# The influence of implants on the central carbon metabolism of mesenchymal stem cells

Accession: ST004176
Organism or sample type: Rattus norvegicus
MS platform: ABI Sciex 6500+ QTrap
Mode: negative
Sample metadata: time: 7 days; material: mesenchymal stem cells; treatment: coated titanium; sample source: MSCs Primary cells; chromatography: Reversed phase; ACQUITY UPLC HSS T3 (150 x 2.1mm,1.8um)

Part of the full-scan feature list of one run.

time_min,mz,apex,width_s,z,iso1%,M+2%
13.93,177.800,1.3e3,2,-,-,-
14.08,78.900,2.7e3,2,-,-,-
14.14,208.300,2.0e3,3,-,-,-
14.14,136.800,1.3e3,4,-,-,-
14.16,205.900,9.7e3,3,-,-,-
14.17,232.900,3.7e3,3,-,-,-
14.25,136.800,1.7e3,3,-,-,-
14.28,232.300,6.3e3,2,-,-,-
14.45,232.300,2.0e4,3,-,-,-
14.51,78.900,1.7e3,5,-,-,-
14.61,136.800,1.7e3,7,-,-,-
14.62,205.900,2.0e3,3,-,-,-
14.78,136.800,2.3e3,3,-,-,-
14.81,177.800,4.3e3,3,-,-,-
14.84,177.900,2.0e3,2,-,-,-
14.88,205.900,1.7e3,3,-,-,-
15.10,136.800,3.4e4,3,-,-,-
15.12,177.900,4.5e4,3,-,-,-
15.15,78.900,2.0e3,5,-,-,-
15.19,205.900,2.0e3,4,-,-,-
15.20,177.800,1.7e3,6,-,-,-
15.24,177.900,1.3e4,3,-,-,-
15.25,136.800,2.7e3,2,-,-,-
15.40,136.800,3.3e3,2,-,-,-
15.40,78.900,3.0e3,3,-,-,-
15.41,177.800,1.6e4,3,-,-,-
15.43,232.300,2.7e3,3,-,-,-
15.51,136.800,7.3e3,4,-,-,-
15.57,78.900,1.3e3,2,-,-,-
15.58,177.800,3.3e4,3,-,-,-
15.64,78.900,1.7e3,3,-,-,-
15.66,136.800,3.3e3,2,-,-,-
15.70,232.300,9.3e3,3,-,-,-
15.83,205.900,2.7e3,2,-,-,-
15.97,78.900,2.0e3,2,-,-,-
15.98,205.900,2.0e3,3,-,-,-
16.05,205.900,2.3e3,5,-,-,-
16.07,136.800,2.0e3,3,-,-,-
16.21,205.900,1.7e3,3,-,-,-
16.25,136.800,2.1e4,3,-,-,-
16.41,205.900,2.3e3,2,-,-,-
16.45,78.900,1.7e3,5,-,-,-
16.62,205.900,1.7e3,6,-,-,-
16.76,136.800,2.0e3,3,-,-,-
16.84,136.800,7.7e3,3,-,-,-
16.85,78.900,1.7e3,8,-,-,-
16.88,205.900,2.3e3,2,-,-,-
17.08,177.900,2.0e3,3,-,-,-
17.10,136.800,2.0e3,4,-,-,-
17.18,78.900,6.7e3,4,-,-,-
17.18,205.900,2.3e3,3,-,-,-
17.22,136.800,2.0e3,5,-,-,-
17.39,78.900,2.0e3,5,-,-,-
17.43,205.900,2.0e3,5,-,-,-
17.45,177.900,1.7e3,3,-,-,-
17.49,205.900,1.7e3,3,-,-,-
17.52,136.800,2.0e3,6,-,-,-
17.68,78.900,2.0e3,2,-,-,-
17.74,205.900,2.3e3,2,-,-,-
17.85,136.800,1.7e3,6,-,-,-
17.88,205.900,1.7e3,2,-,-,-
17.89,136.800,1.7e3,6,-,-,-
17.90,78.900,2.3e3,4,-,-,-
18.01,232.900,5.4e4,3,-,-,-
18.02,205.900,2.0e3,5,-,-,-
18.03,136.800,2.0e3,2,-,-,-
18.05,232.300,2.7e3,4,-,-,-
18.14,232.900,7.1e4,3,-,-,-
18.17,78.900,2.3e3,2,-,-,-
18.21,205.900,1.7e3,5,-,-,-
18.35,78.900,2.3e3,2,-,-,-
18.35,205.900,1.3e3,2,-,-,-
18.44,78.900,2.7e3,4,-,-,-
18.59,205.900,1.7e3,4,-,-,-
18.62,78.900,7.7e3,3,-,-,-
18.71,205.900,2.0e3,3,-,-,-
18.75,136.800,2.0e3,6,-,-,-
18.95,78.900,9.3e3,3,-,-,-
19.04,205.900,1.3e3,4,-,-,-
19.08,136.800,1.3e3,6,-,-,-
19.23,205.900,1.7e3,4,-,-,-
19.33,136.800,1.7e3,5,-,-,-
19.52,205.900,2.0e3,2,-,-,-
19.60,78.900,1.7e3,3,-,-,-
19.66,205.900,2.0e3,4,-,-,-
19.75,136.800,2.3e3,3,-,-,-
19.79,78.900,2.7e3,2,-,-,-
19.98,205.900,2.7e3,2,-,-,-
20.14,136.800,1.7e3,4,-,-,-
20.26,78.900,3.0e3,4,-,-,-
20.52,78.900,6.0e3,5,-,-,-
20.61,177.800,3.3e3,3,-,-,-
20.65,78.900,1.2e4,2,-,-,-
20.66,136.800,1.7e3,3,-,-,-
20.82,78.900,5.3e3,2,-,-,-
20.85,136.800,2.7e3,2,-,-,-
20.94,177.900,1.3e3,3,-,-,-
21.02,136.800,1.3e3,3,-,-,-
21.07,177.800,1.3e4,4,-,-,-
21.29,177.800,6.0e3,4,-,-,-
21.35,232.300,2.3e3,1,-,-,-
21.41,177.900,1.7e3,4,-,-,-
21.56,177.800,1.7e3,3,-,-,-
21.63,136.800,1.7e3,5,-,-,-
21.64,177.900,1.2e4,3,-,-,-
21.72,177.800,5.3e3,4,-,-,-
21.72,78.900,2.7e3,5,-,-,-
21.79,232.300,2.0e3,4,-,-,-
21.87,205.900,1.7e3,4,-,-,-
